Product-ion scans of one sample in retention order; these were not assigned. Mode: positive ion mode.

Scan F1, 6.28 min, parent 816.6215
796.5668   0.38
758.5699   1.00
675.5270   0.09
649.5186   0.29
631.5571   0.19
630.5551   0.03
629.5483   0.03
361.2737   0.06
184.0733   0.20

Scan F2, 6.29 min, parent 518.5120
500.4874   0.09
488.4821   0.03
280.2630   0.14
262.2541   1.00
250.2551   0.09

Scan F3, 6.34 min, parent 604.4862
604.4928   0.46
594.5544   1.00
594.4880   0.04
594.3883   0.03
587.3338   0.03
569.3229   0.06
518.4974   0.04
427.2487   0.30
334.2024   0.07
290.2084   0.03
288.1929   0.03
252.1209   0.02
191.1064   0.02
149.0949   0.04

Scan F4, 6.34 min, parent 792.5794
734.5685   0.05
651.5247   1.00
650.5217   0.13
649.5175   0.08
607.5571   0.13
606.5505   0.02
594.5574   0.02
184.0731   0.21

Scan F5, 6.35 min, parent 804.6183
792.5745   1.00
792.5051   0.03
746.5651   0.60
734.5709   0.03
651.5248   0.75
650.5230   0.09
649.5156   0.10
607.5562   0.10
184.0729   0.31

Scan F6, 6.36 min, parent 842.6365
804.5916   0.03
784.5822   1.00
746.5659   0.02
657.5714   0.17
656.5667   0.03
655.5627   0.02
184.0730   0.11

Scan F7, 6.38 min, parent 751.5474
751.5451   0.10
731.6087   0.20
713.5988   0.04
610.5262   0.03
579.5351   0.72
184.0741   1.00
125.0001   0.04

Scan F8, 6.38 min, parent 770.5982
753.5549   0.13
751.5388   0.09
731.6080   0.08
629.5294   0.07
627.5249   0.03
610.5278   0.05
581.5410   1.00
580.5397   0.20
579.5355   0.91
184.0743   0.11

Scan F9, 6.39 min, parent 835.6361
832.9329   0.06
820.5856   0.59
753.5835   0.03
185.0769   0.13
184.0740   1.00

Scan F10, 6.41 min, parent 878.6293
866.5732   0.70
820.5890   0.04
808.5840   0.05
725.5522   1.00
184.0737   0.04

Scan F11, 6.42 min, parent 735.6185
733.2327   0.16
552.5067   0.03
497.3432   0.05
496.3404   0.04
479.3339   0.03
478.3296   0.03
185.0751   0.36
184.9654   0.05
184.8566   0.07
184.0732   1.00
125.0001   0.08
86.0979   0.03

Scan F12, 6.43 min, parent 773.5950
773.5876   0.46
766.5677   0.45
625.5209   1.00
339.2904   0.18
184.0739   0.28

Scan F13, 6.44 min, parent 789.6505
773.5851   1.00
766.5674   0.26
731.6027   0.08
714.4624   0.04
625.5172   0.55
604.5374   0.05
339.2906   0.04
185.0753   0.02
184.0732   0.19

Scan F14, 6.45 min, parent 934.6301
934.6346   1.00
816.5565   0.70
675.5355   0.97
631.5631   0.02
184.0737   0.17

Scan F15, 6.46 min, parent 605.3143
605.3138   1.00
603.3723   0.01
575.3596   0.01
575.3088   0.29
441.3070   0.01
441.2773   0.01
403.2393   0.02
347.1779   0.01
147.0161   0.01
117.0252   0.02
117.0111   0.11

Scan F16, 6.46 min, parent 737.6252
735.2251   0.05
732.6107   0.37
187.0815   0.04
186.0783   0.27
185.0768   0.38
184.0738   1.00
125.0005   0.02

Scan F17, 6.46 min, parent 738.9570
187.0810   0.05
186.0782   0.36
185.0766   0.45
184.0740   1.00
125.0000   0.03

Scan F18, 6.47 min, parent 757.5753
748.5259   0.15
730.5156   0.03
698.4822   0.12
607.5105   0.13
574.4905   0.07
552.5065   0.04
438.2995   0.02
385.2754   1.00
364.2629   0.32
354.2828   0.02
279.2698   0.08
266.2855   0.12
184.0741   0.02
146.9824   0.04

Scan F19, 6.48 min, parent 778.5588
772.5815   0.24
757.5555   0.25
698.4827   0.04
637.5179   1.00
579.5328   0.15
574.4905   0.02
385.2746   0.02
184.0744   0.04

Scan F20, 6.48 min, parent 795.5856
795.5932   0.12
778.5447   0.66
772.5858   0.07
772.5229   0.02
757.5529   0.08
737.5792   0.04
637.5189   0.96
606.5548   0.03
579.5341   1.00

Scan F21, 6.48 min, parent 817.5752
810.6005   1.00
734.5687   0.14
676.5371   0.14
579.5325   0.03
184.0738   0.25

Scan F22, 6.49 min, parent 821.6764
817.5614   0.31
810.6027   1.00
778.5450   0.02
734.5683   0.61
676.5364   0.37
675.5406   0.03
632.5664   0.03
579.5346   0.03
184.0739   0.15

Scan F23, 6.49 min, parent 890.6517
890.6508   0.26
872.6441   0.17
821.5892   0.14
817.5599   0.27
810.5980   1.00
734.5657   0.85
705.5840   0.09
676.5390   0.29
566.5500   0.03
548.5389   0.19
530.5367   0.03
264.2712   0.06
184.0741   0.12

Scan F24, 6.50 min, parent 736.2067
734.2292   0.08
186.0777   0.21
185.0761   0.46
184.0733   1.00
125.0003   0.05
86.0979   0.02

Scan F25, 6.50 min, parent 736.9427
734.2280   0.03
186.0781   0.14
185.0767   0.31
184.0737   1.00
125.0002   0.04

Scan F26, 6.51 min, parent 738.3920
736.5784   1.00
187.0804   0.06
186.0786   0.25
185.0772   0.27
184.0741   0.64

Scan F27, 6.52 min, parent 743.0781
739.5858   0.06
738.5823   0.80
737.5752   0.02
736.5750   0.06
735.5731   0.07
734.5700   0.43
602.5224   1.00
601.5168   0.20
599.5076   0.02
185.0772   0.04
184.0736   0.37

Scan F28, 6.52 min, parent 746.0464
743.5658   1.00
742.5704   0.13
738.5822   0.25
736.5771   0.04
735.5776   0.24
734.5709   0.55
698.4845   0.03
697.4789   0.03
602.5220   0.87
601.5194   0.15
185.0778   0.03
184.0739   0.33

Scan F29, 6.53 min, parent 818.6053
760.5851   1.00
749.5312   0.12
735.5709   0.03
677.5435   0.02
608.5099   0.04
386.2791   0.14
385.2754   0.10
365.2653   0.03
364.2619   0.04
184.0737   0.19

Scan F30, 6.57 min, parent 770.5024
763.5956   0.05
762.5919   0.11
761.5911   0.10
760.5861   0.89
629.5416   0.07
577.5204   0.05
522.3547   0.02
504.3405   0.03
496.3396   0.05
478.3316   0.04
185.0727   0.03
184.0737   1.00
124.9998   0.05

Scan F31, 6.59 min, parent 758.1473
724.5276   0.43
706.5161   0.04
583.5079   0.24
484.2860   0.03
438.3004   0.04
364.2625   0.53
361.2755   1.00
330.2798   0.04
279.2687   0.11
269.2276   0.06
266.2858   0.16
203.1802   0.08
185.0769   0.04
184.0738   0.35

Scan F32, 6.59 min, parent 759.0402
724.5291   0.36
706.5151   0.05
583.5264   0.06
583.5012   0.12
438.2965   0.02
420.3015   0.02
364.2606   0.26
361.2724   0.60
330.2820   0.03
279.2700   0.04
266.2876   0.06
185.0764   0.13
184.0737   1.00

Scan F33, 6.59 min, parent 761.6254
759.1630   0.26
758.6271   0.03
578.5206   0.04
523.3570   0.02
505.3470   0.03
497.3449   0.05
496.3406   0.03
479.3331   0.02
185.0744   0.73
184.9698   0.03
184.8564   0.09
184.0731   1.00
125.0002   0.11
86.0980   0.04

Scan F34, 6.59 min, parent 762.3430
760.1613   0.08
186.0779   0.19
185.0762   0.41
184.0736   1.00
125.0005   0.05

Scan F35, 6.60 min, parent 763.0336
186.0784   0.15
185.0772   0.30
184.0742   1.00
125.0007   0.03

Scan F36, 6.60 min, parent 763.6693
761.1637   0.07
187.0809   0.05
186.0784   0.34
185.0768   0.45
184.0740   1.00
125.0007   0.02

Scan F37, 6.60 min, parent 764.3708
762.1659   0.04
623.5042   0.36
579.5352   0.51
187.0813   0.11
186.0785   0.43
185.0772   0.46
184.0742   1.00

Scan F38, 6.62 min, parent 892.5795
834.6027   1.00
751.5688   0.03
184.0740   0.27

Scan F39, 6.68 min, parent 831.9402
798.5905   0.56
755.4902   0.03
700.5242   1.00
692.5253   0.07
682.5186   0.03
662.6104   0.03
559.5023   0.14
551.5011   0.09
364.2624   0.16
337.2693   0.52
279.2692   0.03
184.0733   0.17

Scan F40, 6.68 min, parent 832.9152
811.6104   0.03
810.6280   0.04
808.5760   0.07
798.5945   0.49
773.4932   0.04
700.5234   1.00
692.5231   0.06
649.5190   0.07
559.5068   0.13
551.5074   0.10
460.2772   0.03
364.2629   0.15
337.2732   0.27
184.0732   0.21

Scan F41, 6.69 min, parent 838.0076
834.9412   0.03
834.5958   0.08
833.5861   0.12
832.5797   0.26
798.5938   0.13
700.5241   0.19
653.5437   0.14
652.5345   0.06
337.2747   0.03
187.0807   0.03
186.0777   0.21
185.0762   0.32
184.0734   1.00
125.0006   0.03

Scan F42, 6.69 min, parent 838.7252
835.9399   0.07
653.5443   0.56
652.5354   0.05
187.0814   0.06
186.0776   0.31
185.0765   0.40
184.0732   1.00

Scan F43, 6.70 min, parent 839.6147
839.6149   1.00
837.6088   0.05
835.9453   0.01
654.5490   0.11
653.5466   0.14
652.5367   0.02
187.0810   0.02
186.0773   0.10
185.0764   0.11
184.0730   0.23

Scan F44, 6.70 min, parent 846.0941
839.6171   1.00
838.6100   0.78
835.6030   0.15
834.5981   0.15
797.5088   0.03
788.6015   0.16
787.6085   0.09
654.5497   0.14
653.5409   0.05
186.0775   0.03
185.0761   0.04
184.0736   0.15

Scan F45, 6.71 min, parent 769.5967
748.5845   0.97
628.5367   1.00
627.5328   0.07
385.2742   0.04
184.0739   0.23

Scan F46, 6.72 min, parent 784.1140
776.5590   1.00
769.5640   0.12
748.5835   0.05
635.5383   0.70
628.5391   0.13
390.2783   0.07
387.2869   0.20
184.0732   0.12

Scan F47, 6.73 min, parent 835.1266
832.9406   0.07
810.6027   0.12
185.0759   0.16
184.0733   1.00
125.0000   0.03

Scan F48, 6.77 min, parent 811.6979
809.0185   0.19
808.5857   0.03
651.5365   0.11
525.3723   0.04
524.3668   0.03
185.0756   0.34
184.9608   0.05
184.8556   0.02
184.0731   1.00
125.0001   0.06
86.0975   0.03

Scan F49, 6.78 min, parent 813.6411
811.6063   0.88
811.0189   0.04
628.5350   0.03
186.0782   0.12
185.0770   0.26
184.0739   1.00
125.0003   0.02

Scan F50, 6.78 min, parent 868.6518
868.6501   0.25
820.5970   0.09
813.6126   0.24
810.5995   1.00
727.5648   0.08
651.5312   0.06
184.0735   0.12

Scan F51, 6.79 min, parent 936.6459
936.6470   1.00
868.6418   0.19
813.6080   0.04
810.6007   0.74
793.5569   0.02
727.5681   0.06
652.5400   0.02
184.0733   0.20

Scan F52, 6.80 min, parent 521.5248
519.8531   0.03
503.5023   0.14
283.2825   0.10
282.2806   0.11
265.2721   1.00
264.2686   0.85
257.2692   0.03
253.2700   0.07
252.2693   0.07

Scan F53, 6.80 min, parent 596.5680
596.5734   0.18
521.5158   1.00
503.5017   0.08
491.5035   0.03
283.2864   0.08
282.2799   0.06
265.2745   0.57
264.2703   0.50
257.2708   0.02
253.2715   0.06
252.2702   0.05
59.0634   0.13

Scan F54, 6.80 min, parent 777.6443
777.6440   0.76
762.5872   1.00
719.5730   0.09
636.5427   0.03
621.5246   0.04
521.5167   0.03
385.2747   0.14
378.2775   0.06
185.0766   0.04
184.0737   0.39

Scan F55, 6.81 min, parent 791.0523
777.6442   1.00
777.5551   0.17
762.5886   0.74
719.5835   0.13
651.5332   0.04
636.5416   0.05
621.5265   0.03
606.5579   0.03
388.2934   0.04
387.2905   0.04
385.2751   0.05
184.0735   0.41

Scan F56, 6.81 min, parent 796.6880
777.6441   0.18
777.5592   0.03
762.5914   0.14
719.5808   0.02
655.5481   1.00
654.5451   0.23
653.5418   0.36
652.5380   0.04
651.5362   0.03
627.5337   0.08
607.5634   0.05
184.0744   0.03

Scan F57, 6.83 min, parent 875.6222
875.6265   0.18
814.5425   1.00
810.6069   0.02
774.5470   0.09
771.4909   0.14
673.5153   0.24
651.5340   0.69
184.0736   0.05

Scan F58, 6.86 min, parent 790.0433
747.4899   0.27
738.5446   1.00
734.5673   0.36
726.5436   0.41
649.5159   0.51
627.5356   0.06
605.5485   0.29
597.5241   0.10
585.5241   0.05
378.2767   0.15
363.2901   0.09
361.2729   0.28
184.0731   0.20
164.0086   0.06

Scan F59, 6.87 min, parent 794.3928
790.5378   0.06
653.5394   1.00
652.5379   0.22
651.5331   0.13
184.0735   0.02

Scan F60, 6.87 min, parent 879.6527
794.5618   0.36
792.5516   0.08
653.5417   1.00
652.5371   0.14
651.5289   0.17
184.0730   0.03

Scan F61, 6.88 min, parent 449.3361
449.3310   0.06
429.3727   1.00
429.2148   0.04
275.2105   0.04
233.1468   0.05
205.1228   0.05
177.0919   0.04
175.1088   0.04
173.0939   0.05
165.0902   0.43
163.1125   0.13
149.0988   0.05
137.0994   0.03
59.0623   0.83

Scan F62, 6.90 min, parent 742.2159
730.5413   1.00
713.5183   0.14
695.5026   0.10
683.5000   0.04
627.5361   0.04
546.5234   0.06
385.2743   0.73
311.2369   0.04
293.2272   0.04

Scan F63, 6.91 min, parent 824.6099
824.6105   0.36
818.5986   1.00
760.5833   0.19
744.5936   0.02
677.5519   0.55
633.5783   0.02
184.0735   0.18

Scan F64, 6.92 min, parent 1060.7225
1060.7371   0.29
824.6080   0.88
818.5941   1.00
760.5870   0.13
677.5484   0.40
579.5299   0.02
184.0735   0.15

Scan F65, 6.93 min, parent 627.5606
546.5266   1.00
528.5171   0.08
516.5098   0.02
341.3069   0.11
280.2627   0.08
262.2543   0.58
250.2564   0.04

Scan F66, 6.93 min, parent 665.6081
627.5349   1.00
546.5249   0.51
528.5128   0.04
341.3073   0.12
280.2650   0.02
262.2530   0.16

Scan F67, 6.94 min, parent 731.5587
717.5853   0.46
714.5263   0.04
696.5100   0.06
694.5583   0.04
694.5277   0.11
665.6156   0.04
627.5295   0.63
579.5341   1.00
569.5668   0.03
546.5228   0.25
386.2772   0.18
385.2755   0.14
341.3053   0.03
184.0734   0.65

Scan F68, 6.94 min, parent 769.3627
767.0988   0.02
628.5365   1.00
627.5347   0.41
626.5339   0.02
342.3089   0.11
341.3054   0.19

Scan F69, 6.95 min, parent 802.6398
776.5931   0.66
774.6000   0.57
744.5878   1.00
718.5767   0.02
661.5504   0.03
635.5407   0.04
628.5389   0.04
413.3035   0.15
390.2773   0.05
387.2919   0.02
385.2721   0.02
364.2632   0.02
184.0735   0.24

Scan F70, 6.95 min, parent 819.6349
802.5972   0.57
776.5878   0.41
774.5975   0.32
761.5839   0.25
744.5900   1.00
678.5500   0.07
661.5602   0.04
635.5406   0.02
413.3051   0.11
390.2803   0.04
185.0746   0.02
184.0735   0.31

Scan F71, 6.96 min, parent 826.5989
826.6061   0.47
819.6071   1.00
802.5974   0.49
776.6021   0.20
776.5637   0.12
774.6070   0.19
768.5500   0.13
761.5872   0.40
760.5931   0.03
744.5895   0.87
678.5491   0.13
627.5380   0.12
413.3076   0.06
184.0736   0.28

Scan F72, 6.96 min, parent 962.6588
962.6609   1.00
826.6010   0.22
819.6121   0.32
802.5981   0.14
776.5994   0.09
774.6000   0.07
768.5555   0.07
761.5863   0.11
744.5870   0.24
678.5563   0.04
634.5662   0.01
627.5369   0.10
413.3052   0.02
184.0730   0.15

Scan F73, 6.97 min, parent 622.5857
622.5889   0.98
586.5180   1.00
546.5297   0.03
59.0637   0.29

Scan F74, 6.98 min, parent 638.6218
636.5740   0.05
622.5888   0.86
621.3065   0.19
586.5167   0.42
311.2955   1.00
283.2639   0.94

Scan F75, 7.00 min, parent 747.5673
745.2308   0.03
185.0771   0.13
184.0744   1.00

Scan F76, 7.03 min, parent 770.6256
762.6005   0.90
629.5465   0.98
628.5374   0.04
627.5320   0.04
579.5352   0.03
524.3710   0.03
184.0732   1.00
125.0002   0.04

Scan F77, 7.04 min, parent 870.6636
870.6620   0.03
816.6422   1.00
816.5157   0.02
812.6163   0.09
770.5954   0.43
762.5954   0.05
760.5820   0.56
631.5607   0.02
629.5500   0.18
184.0736   0.15

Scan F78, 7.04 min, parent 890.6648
890.6606   1.00
870.6716   0.01
870.6260   0.04
834.5969   0.54
816.6434   0.39
812.6144   0.10
770.5995   0.16
762.5984   0.05
760.5844   0.20
729.5803   0.02
629.5485   0.07
184.0730   0.19

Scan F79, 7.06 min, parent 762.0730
760.1735   0.22
702.5471   0.06
579.5336   0.03
524.3716   0.06
510.3552   0.03
478.3286   0.03
339.2920   0.03
185.1690   0.05
185.0659   0.08
184.9642   0.05
184.8572   0.08
184.0734   1.00
125.0005   0.09
86.0979   0.04

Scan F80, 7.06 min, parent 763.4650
761.1729   0.16
580.5376   0.02
525.3738   0.03
524.3689   0.03
185.0755   0.31
184.9619   0.05
184.8571   0.05
184.0735   1.00
125.0007   0.07
86.0982   0.03

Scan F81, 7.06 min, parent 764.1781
762.1674   0.05
186.0782   0.11
185.0766   0.32
184.0738   1.00
125.0005   0.03

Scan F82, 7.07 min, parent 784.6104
782.0872   0.06
764.6111   1.00
763.6085   0.13
725.5107   0.99
601.5184   0.59
579.5368   0.27
186.0775   0.04
185.0773   0.10
184.0743   0.29
146.9824   0.15

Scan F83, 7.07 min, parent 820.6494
820.6435   0.31
784.5856   0.20
762.5998   1.00
725.5122   0.05
601.5162   0.03
184.0739   0.14

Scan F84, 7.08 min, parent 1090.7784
1090.7863   1.00
862.6346   1.00
820.6514   0.07
762.6016   0.38
184.0738   0.17

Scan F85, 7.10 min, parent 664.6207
664.6237   0.99
574.5170   1.00
516.5151   0.07
311.2963   0.15
309.2792   0.12
264.2697   0.07

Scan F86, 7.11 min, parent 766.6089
766.6121   1.00
764.5995   0.03
763.1704   0.01
651.5339   0.01
625.5192   0.02
624.5090   0.01
581.5477   0.01
580.5357   0.01
187.0807   0.02
186.0785   0.11
185.0773   0.11
184.0742   0.25

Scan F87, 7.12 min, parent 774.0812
766.6118   1.00
765.6064   0.43
763.6149   0.02
762.6038   0.04
186.0786   0.03
185.0777   0.04
184.0735   0.12

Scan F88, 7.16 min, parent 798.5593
790.6208   0.04
789.6221   0.04
788.6183   0.02
785.6528   1.00
785.5808   0.08
755.4977   0.04
726.5185   0.02
704.5594   0.02
657.5532   0.04
563.5429   0.02
184.0742   0.18

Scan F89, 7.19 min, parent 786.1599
778.5740   0.32
637.5557   1.00
392.2943   0.02
387.2878   0.08
354.2799   0.02
184.0742   0.10

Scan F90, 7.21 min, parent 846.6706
846.6688   0.25
839.6365   0.13
788.6152   1.00
184.0742   0.13

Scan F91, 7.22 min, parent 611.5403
611.5384   0.24
605.3166   0.54
493.1931   0.10
361.0959   0.13
343.0854   0.21
335.1776   0.18
305.0327   0.11
297.1255   0.21
279.1154   1.00
271.2060   0.31
241.0632   0.14
223.0523   0.54
215.1431   0.18
147.1177   0.09

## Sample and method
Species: Mus musculus
Run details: material: retinal tissue; genotype: ABCA1/ABCG1 double knockout, macrophage specific (LysM Cre); sex: female; method: QTOF positive mode; time: 1 year old
Data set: Metabolomics Workbench ST000681 - GNPS - Retinal tissue knockout to study efflux of cholesterol (AGCA1/G1 double KO - TY and LysM cre)
